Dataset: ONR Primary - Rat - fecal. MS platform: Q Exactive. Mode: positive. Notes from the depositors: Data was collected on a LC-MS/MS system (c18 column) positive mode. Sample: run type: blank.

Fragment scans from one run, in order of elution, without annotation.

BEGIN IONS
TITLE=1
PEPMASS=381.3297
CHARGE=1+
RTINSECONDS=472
381.3298 999
365.2999 24
364.3199 20
363.3192 61
284.0318 16
145.0430 267
131.0274 30
129.0479 193
113.0165 20
87.9344 14
50.9061 14
END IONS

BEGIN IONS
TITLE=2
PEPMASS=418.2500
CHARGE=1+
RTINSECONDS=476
418.2488 660
404.2283 204
403.2251 999
259.2312 44
220.9595 42
164.9916 49
64.9781 89
END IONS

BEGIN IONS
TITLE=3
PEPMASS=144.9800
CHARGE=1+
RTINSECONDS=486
144.9822 36
121.9662 999
103.9556 230
62.9295 214
END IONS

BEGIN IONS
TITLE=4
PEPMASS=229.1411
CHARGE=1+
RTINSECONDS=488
229.1415 999
156.9929 29
91.9121 37
END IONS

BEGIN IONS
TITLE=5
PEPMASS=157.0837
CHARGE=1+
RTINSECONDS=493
157.0838 224
133.9748 256
115.9642 999
102.0915 71
92.9483 109
74.9378 338
END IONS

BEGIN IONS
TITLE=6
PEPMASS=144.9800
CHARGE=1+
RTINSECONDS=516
144.9823 36
121.9663 999
103.9557 257
62.9295 226
END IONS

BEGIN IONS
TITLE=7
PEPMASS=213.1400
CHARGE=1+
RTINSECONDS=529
213.1420 999
197.1106 80
196.9100 38
195.1318 265
185.9453 37
149.9400 268
149.8179 40
145.0429 479
131.9298 153
131.0273 62
129.0477 300
88.0758 75
END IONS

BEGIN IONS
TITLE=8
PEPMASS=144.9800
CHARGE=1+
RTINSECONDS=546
144.9823 34
121.9663 999
103.9557 276
62.9295 215
END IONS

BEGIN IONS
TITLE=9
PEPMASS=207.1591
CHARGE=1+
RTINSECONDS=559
184.0018 99
165.9916 37
156.9911 40
138.9072 26
133.9748 265
115.9641 999
80.9482 101
END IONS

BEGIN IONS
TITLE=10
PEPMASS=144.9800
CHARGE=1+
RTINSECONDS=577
144.9823 44
121.9663 999
103.9557 156
62.9295 197
END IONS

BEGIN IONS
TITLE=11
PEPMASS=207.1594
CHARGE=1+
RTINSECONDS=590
184.0019 108
165.9913 70
156.9910 40
133.9748 280
116.9720 42
115.9643 999
END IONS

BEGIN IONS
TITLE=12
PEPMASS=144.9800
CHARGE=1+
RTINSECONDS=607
144.9823 39
121.9663 999
103.9557 237
62.9295 215
END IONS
